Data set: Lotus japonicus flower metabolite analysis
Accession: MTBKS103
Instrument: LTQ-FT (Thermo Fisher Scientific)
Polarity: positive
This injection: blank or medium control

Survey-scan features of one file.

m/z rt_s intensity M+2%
250.209 812 1.3e3 -
437.338 812 5.7e2 -
224.185 816 2.3e3 -
294.267 816 1.5e3 -
207.159 817 1.4e3 -
1123.001 819 1.2e3 -
922.007 819 1.0e3 -
611.183 821 1.1e3 -
1322.986 824 1.1e3 -
267.235 827 1.7e3 -
271.188 827 1.6e3 -
391.278 830 9.4e2 -
322.295 832 1.4e3 -
207.159 835 2.2e3 -
536.165 835 1.3e3 -
224.185 836 2.4e3 -
267.236 836 1.5e3 -
250.209 838 1.8e3 -
294.255 840 4.7e2 -
611.183 845 1.0e3 -
224.185 848 2.3e3 -
324.216 848 8.6e2 -
1421.981 850 1.8e3 -
1322.990 853 1.7e3 -
922.008 853 8.6e2 -
207.159 854 1.9e3 -
520.435 854 1.3e3 -
1123.000 854 1.1e3 -
324.207 857 9.4e2 -
250.209 859 1.7e3 -
253.220 868 6.8e2 -
378.358 868 5.3e2 -
436.334 870 1.1e3 -
322.295 873 1.6e3 -
391.278 874 7.6e2 -
224.185 875 2.2e3 -
279.158 878 6.2e2 -
249.204 880 2.0e3 -
271.187 880 1.2e3 -
207.159 881 2.0e3 -
224.185 881 1.7e3 -
922.005 889 1.3e3 -
253.220 889 1.0e3 -
294.269 889 7.0e2 -
207.159 892 1.5e3 -
322.295 892 1.4e3 -
252.219 895 7.3e2 -
1222.994 897 1.3e3 -
294.256 898 6.4e2 -
267.235 903 1.7e3 -
207.159 905 1.7e3 -
611.183 908 8.9e2 -
536.165 909 1.1e3 -
685.202 909 7.9e2 -
224.185 910 2.2e3 -
253.220 911 9.3e2 -
1322.988 914 1.1e3 -
1122.999 916 8.2e2 -
271.187 918 1.6e3 -
224.185 919 1.9e3 -
250.209 919 1.5e3 -
294.267 919 1.2e3 -
267.235 920 1.7e3 -
322.295 926 1.6e3 -
249.204 928 2.0e3 -
1222.997 930 1.2e3 -
536.165 930 1.1e3 -
391.278 930 9.7e2 -
324.207 938 1.0e3 -
267.236 939 1.8e3 -
250.209 943 1.8e3 -
207.159 943 1.7e3 -
223.451 953 9.0e2 -
253.220 953 8.3e2 -
322.295 955 1.6e3 -
271.188 956 1.9e3 -
267.235 957 2.0e3 -
250.209 960 1.3e3 -
224.185 965 2.1e3 -
611.184 970 9.8e2 -
252.215 971 2.1e3 -
391.278 972 7.6e2 -
207.159 977 1.9e3 -
267.235 979 1.4e3 -
223.452 979 9.6e2 -
294.256 979 7.2e2 -
207.159 983 1.6e3 -
392.287 984 1.9e3 -
224.185 990 1.8e3 -
250.210 990 1.0e3 -
520.435 990 8.2e2 -
271.187 991 1.7e3 -
322.295 994 1.4e3 -
611.183 995 1.2e3 -
223.452 996 1.2e3 -
294.272 996 5.6e2 -
224.185 998 2.1e3 -
250.209 1000 1.6e3 -
267.235 1000 1.6e3 -
391.278 1002 9.7e2 -
922.007 1002 8.4e2 -
536.165 1004 1.1e3 -
1421.981 1010 1.8e3 -
324.206 1010 1.1e3 -
436.334 1012 1.0e3 -
253.220 1012 9.3e2 -
271.188 1014 1.5e3 -
922.010 1014 8.6e2 -
207.159 1016 2.3e3 -
322.295 1018 1.6e3 -
612.181 1019 1.2e3 -
250.209 1022 2.1e3 -
611.183 1022 1.4e3 -
207.159 1025 1.5e3 -
267.235 1029 1.9e3 -
294.274 1030 4.9e2 -
271.187 1036 1.7e3 -
223.448 1036 1.2e3 -
224.185 1039 2.3e3 -
253.220 1039 8.5e2 -
267.235 1043 1.6e3 -
1222.994 1044 1.4e3 -
612.181 1044 8.7e2 -
250.209 1045 1.3e3 -
207.159 1056 2.2e3 -
612.180 1061 1.5e3 -
294.277 1061 6.0e2 -
685.201 1062 8.0e2 -
267.235 1066 1.6e3 -
207.159 1070 1.7e3 -
250.209 1070 1.6e3 -
224.185 1071 2.2e3 -
294.255 1071 7.6e2 -
520.436 1074 8.7e2 -
207.159 1077 1.8e3 -
322.295 1077 1.4e3 -
611.183 1077 1.3e3 -
267.235 1079 1.8e3 -
250.209 1082 1.2e3 -
267.235 1083 1.9e3 -
324.206 1083 8.8e2 -
271.187 1090 1.5e3 -
207.159 1096 1.8e3 -
250.209 1096 1.5e3 -
223.446 1099 1.4e3 -
212.149 1102 1.6e3 -
436.335 1102 7.7e2 -
217.104 1106 1.4e3 -
391.278 1107 7.4e2 -
224.185 1110 1.9e3 -
267.235 1118 1.9e3 -
1421.979 1118 1.6e3 -
294.269 1118 5.6e2 -
271.188 1120 1.6e3 -
611.183 1121 1.1e3 -
217.104 1123 1.6e3 -
436.334 1123 9.3e2 -
207.158 1130 2.1e3 -
224.185 1131 2.3e3 -
223.445 1132 9.1e2 -
294.269 1134 6.1e2 -
267.235 1135 1.5e3 -
1222.994 1135 7.6e2 -
212.149 1139 1.2e3 -
250.209 1142 2.2e3 -
294.272 1153 6.3e2 -
224.185 1155 2.2e3 -
271.187 1155 1.6e3 -
267.235 1155 1.5e3 -
207.159 1157 1.5e3 -
294.267 1159 1.4e3 -
267.235 1167 1.7e3 -
436.334 1168 6.4e2 -
464.373 1170 1.0e3 -
685.202 1172 7.2e2 -
391.278 1173 5.8e2 -
271.187 1178 2.1e3 -
322.295 1178 1.5e3 -
611.183 1178 1.3e3 -
294.272 1180 6.7e2 -
271.187 1185 1.6e3 -
322.295 1189 1.1e3 -
267.235 1191 2.1e3 -
611.183 1193 1.3e3 -
249.208 1193 1.0e3 -
207.159 1194 1.6e3 -
271.188 1196 1.7e3 -
284.206 1201 1.5e3 -
207.159 1202 2.0e3 -
250.209 1202 2.0e3 -
271.187 1203 1.6e3 -
284.206 1206 1.5e3 -
611.182 1206 1.3e3 -
391.278 1207 1.1e3 -
437.345 1209 2.0e3 -
322.295 1209 1.1e3 -
250.209 1212 1.9e3 -
249.208 1213 1.3e3 -
271.188 1214 1.8e3 -
267.236 1218 2.0e3 -
